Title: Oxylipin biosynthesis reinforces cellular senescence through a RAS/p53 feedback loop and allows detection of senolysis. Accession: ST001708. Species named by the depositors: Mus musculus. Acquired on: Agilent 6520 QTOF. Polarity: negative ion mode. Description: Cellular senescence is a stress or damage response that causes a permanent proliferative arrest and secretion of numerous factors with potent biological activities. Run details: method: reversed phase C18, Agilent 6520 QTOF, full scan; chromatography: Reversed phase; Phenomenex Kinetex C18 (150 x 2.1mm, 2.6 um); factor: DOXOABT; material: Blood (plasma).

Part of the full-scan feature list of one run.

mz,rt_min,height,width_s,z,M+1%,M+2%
111.079,19.79,1.3e3,28,-,-,-
199.169,19.81,1.9e3,12,-,-,-
799.416,19.81,1.2e3,10,-,-,-
153.089,19.82,1.5e3,24,-,-,-
127.073,19.84,1.7e3,19,-,-,-
233.156,19.86,1.6e3,16,-,-,-
169.087,19.87,1.5e3,45,-,-,-
194.988,19.91,2.8e3,11,-,-,-
409.315,19.91,1.5e3,9,-,-,-
218.986,19.94,2.8e3,27,-,-,-
362.941,19.96,2.6e3,41,-,-,-
186.103,19.96,2.5e3,12,-,-,-
801.006,19.96,1.3e3,12,-,-,-
378.919,19.96,1.2e3,22,-,-,-
277.215,19.97,1.9e3,34,-,-,-
309.205,20.01,3.0e3,11,-,-,-
852.980,20.01,2.4e3,27,1,24,-
685.396,20.01,1.7e3,24,-,-,-
363.176,20.01,1.7e3,16,-,-,-
249.964,20.06,1.5e3,21,-,-,-
437.199,20.06,1.5e3,21,-,-,-
983.019,20.06,1.3e3,32,-,-,-
325.238,20.06,1.2e3,22,-,-,-
199.166,20.11,2.3e3,16,-,-,-
800.012,20.11,2.2e3,30,-,-,-
383.224,20.11,1.7e3,32,-,-,-
268.955,20.13,2.0e3,16,-,-,-
269.192,20.13,1.3e3,18,-,-,-
187.099,20.16,1.7e3,15,-,-,-
253.212,20.16,1.5e3,8,-,-,-
257.167,20.16,1.2e3,12,-,-,-
197.962,20.18,1.6e3,20,-,-,-
281.247,20.21,1.8e3,25,-,-,-
637.183,20.21,1.5e3,11,-,-,-
787.416,20.21,1.2e3,12,-,-,-
127.072,20.23,2.0e3,28,-,-,-
395.246,20.23,1.4e3,37,-,-,-
309.209,20.23,1.3e3,12,-,-,-
655.550,20.26,2.6e3,48,-,-,-
171.102,20.26,2.5e3,30,-,-,-
673.381,20.26,1.4e3,19,-,-,-
655.388,20.31,1.6e3,12,-,-,-
455.299,20.36,1.3e3,8,-,-,-
181.155,20.39,1.3e3,11,-,-,-
101.002,20.41,1.6e3,12,-,-,-
85.065,20.44,1.4e3,39,-,-,-
303.229,20.46,2.0e3,7,-,-,-
671.395,20.46,1.7e3,12,-,-,-
701.367,20.46,1.3e3,12,-,-,-
321.174,20.48,1.4e3,34,-,-,-
153.090,20.50,1.9e3,36,-,-,-
169.086,20.50,1.5e3,18,-,-,-
489.301,20.51,1.8e3,21,-,-,-
199.169,20.53,2.7e3,15,-,-,-
281.249,20.53,1.8e3,9,-,-,-
155.102,20.53,1.3e3,17,-,-,-
89.024,20.55,1.3e3,35,-,-,-
869.050,20.56,1.8e3,30,-,-,-
313.217,20.56,1.5e3,24,-,-,-
325.255,20.58,1.9e3,8,-,-,-
137.095,20.60,1.3e3,38,-,-,-
171.104,20.63,1.5e3,5,-,-,-
141.053,20.65,2.3e3,55,-,-,-
145.051,20.65,1.6e3,30,-,-,-
656.886,20.66,2.2e3,21,-,-,-
411.340,20.66,2.0e3,10,-,-,-
583.487,20.66,1.5e3,18,-,-,-
215.131,20.66,1.3e3,14,-,-,-
127.074,20.68,1.8e3,17,-,-,-
241.142,20.68,1.3e3,7,-,-,-
395.310,20.68,1.2e3,17,-,-,-
115.039,20.70,2.3e3,41,-,-,-
409.327,20.70,2.3e3,20,-,-,-
667.529,20.70,2.2e3,26,1,49,-
143.069,20.70,1.6e3,34,-,-,-
139.109,20.70,1.4e3,46,-,-,-
109.065,20.70,1.3e3,24,-,-,-
564.343,20.70,1.3e3,25,-,-,-
249.964,20.71,2.4e3,21,-,-,-
728.445,20.71,1.5e3,24,-,-,-
385.242,20.71,1.3e3,6,-,-,-
279.229,20.73,1.2e3,30,-,-,-
727.443,20.76,2.8e3,24,-,-,-
376.278,20.76,1.5e3,22,-,-,-
883.067,20.76,1.5e3,27,-,-,-
521.916,20.76,1.5e3,15,-,-,-
299.258,20.76,1.4e3,17,-,-,-
335.227,20.76,1.3e3,13,-,-,-
111.044,20.78,1.9e3,46,-,-,-
229.172,20.78,1.5e3,9,-,-,-
159.065,20.78,1.4e3,8,-,-,-
83.014,20.80,1.6e3,30,-,-,-
96.960,20.80,1.5e3,48,-,-,-
692.406,20.82,2.0e3,15,-,-,-
171.101,20.83,1.4e3,18,-,-,-
141.090,20.85,2.7e3,26,-,-,-
199.163,20.85,1.6e3,11,-,-,-
249.962,20.87,3.0e3,9,-,-,-
185.190,20.87,2.6e3,11,-,-,-
139.075,20.88,2.1e3,66,-,-,-
677.405,20.88,1.9e3,31,-,-,-
155.070,20.88,1.5e3,61,-,-,-
693.399,20.92,2.9e3,23,1,35,-
378.920,20.92,1.2e3,17,-,-,-
221.155,20.95,1.3e3,11,-,-,-
101.003,20.97,1.6e3,51,-,-,-
385.234,20.97,1.4e3,6,-,-,-
658.429,20.97,1.3e3,21,-,-,-
423.344,20.98,2.8e3,12,1,31,-
489.308,21.00,1.4e3,12,-,-,-
284.931,21.03,1.4e3,38,-,-,-
1036.997,21.07,1.3e3,63,-,-,-
654.410,21.08,2.4e3,39,-,-,-
489.301,21.10,1.6e3,27,-,-,-
487.287,21.12,2.0e3,51,1,29,-
197.963,21.15,1.6e3,27,-,-,-
329.244,21.17,1.2e3,10,-,-,-
169.086,21.20,1.5e3,8,-,-,-
145.051,21.20,1.2e3,33,-,-,-
671.407,21.22,1.9e3,13,-,-,-
813.444,21.22,1.9e3,21,-,-,-
409.323,21.22,1.4e3,5,-,-,-
785.427,21.22,1.3e3,18,-,-,-
229.178,21.25,1.5e3,7,-,-,-
249.963,21.27,1.5e3,17,-,-,-
533.292,21.29,2.6e3,31,1,34,-
171.101,21.29,1.7e3,6,-,-,-
409.328,21.29,1.5e3,9,-,-,-
227.198,21.32,1.6e3,12,-,-,-
127.073,21.35,1.7e3,49,-,-,-
795.424,21.37,1.2e3,22,-,-,-
671.417,21.39,1.5e3,15,1,40,-
738.348,21.42,1.7e3,21,-,-,-
281.247,21.47,2.3e3,63,-,-,-
200.121,21.47,1.5e3,12,-,-,-
195.139,21.49,1.3e3,7,-,-,-
221.155,21.51,1.5e3,14,-,-,-
417.317,21.52,2.5e3,12,-,-,-
101.005,21.56,1.5e3,46,-,-,-
1036.997,21.57,1.3e3,18,-,-,-
269.234,21.59,1.2e3,11,-,-,-
179.105,21.61,1.3e3,11,-,-,-
141.089,21.64,1.8e3,7,-,-,-
213.150,21.64,1.4e3,4,-,-,-
297.243,21.67,1.5e3,17,-,-,-
153.089,21.71,1.5e3,15,-,-,-
409.321,21.71,1.2e3,23,-,-,-
385.237,21.74,1.8e3,14,-,-,-
681.302,21.77,2.6e3,18,-,-,-
498.925,21.77,1.3e3,9,-,-,-
139.108,21.81,1.3e3,11,-,-,-
673.269,21.83,2.9e3,33,-,-,-
425.319,21.83,1.8e3,21,-,-,-
194.990,21.83,1.6e3,9,-,-,-
911.097,21.83,1.3e3,33,-,-,-
749.290,21.88,2.0e3,30,-,-,-
492.362,21.88,2.0e3,42,-,-,-
939.533,21.88,1.8e3,30,-,-,-
795.429,21.88,1.5e3,12,-,-,-
268.235,21.88,1.5e3,22,-,-,-
200.123,21.88,1.2e3,6,-,-,-
672.273,21.89,2.3e3,30,-,-,-
281.245,21.93,2.0e3,20,-,-,-
229.177,21.93,1.7e3,24,-,-,-
409.329,21.96,1.3e3,17,1,37,-
381.333,21.98,2.4e3,9,-,-,-
699.338,21.98,1.3e3,9,-,-,-
457.079,21.98,1.2e3,12,-,-,-
211.130,21.99,1.3e3,9,-,-,-
217.003,22.03,1.3e3,19,-,-,-
170.944,22.06,1.3e3,89,-,-,-
463.012,22.08,2.4e3,67,-,-,-
227.174,22.08,1.4e3,7,-,-,-
223.027,22.15,2.7e3,31,-,-,-
127.072,22.16,2.7e3,10,-,-,-
91.022,22.16,1.4e3,28,-,-,-
517.332,22.18,2.0e3,6,-,-,-
385.234,22.18,2.0e3,8,-,-,-
539.387,22.18,1.3e3,9,-,-,-
269.234,22.20,2.0e3,12,-,-,-
355.249,22.20,1.4e3,9,-,-,-
509.394,22.20,1.3e3,7,-,-,-
493.391,22.20,1.2e3,12,-,-,-
279.234,22.21,2.0e3,13,-,-,-
179.110,22.21,1.3e3,20,-,-,-
151.111,22.21,1.2e3,13,-,-,-
181.121,22.21,1.2e3,6,-,-,-
199.167,22.23,3.2e3,44,-,-,-
891.533,22.23,2.8e3,41,-,-,-
701.593,22.23,2.3e3,7,-,-,-
457.302,22.23,1.5e3,12,-,-,-
194.990,22.23,1.4e3,12,-,-,-
461.015,22.23,1.4e3,24,-,-,-
751.516,22.23,1.3e3,10,-,-,-
95.050,22.25,2.6e3,126,-,-,-
395.312,22.25,1.6e3,16,-,-,-
425.326,22.26,1.2e3,18,-,-,-
429.053,22.28,2.6e3,39,-,-,-
822.443,22.28,2.2e3,58,-,-,-
390.303,22.28,2.1e3,30,-,-,-
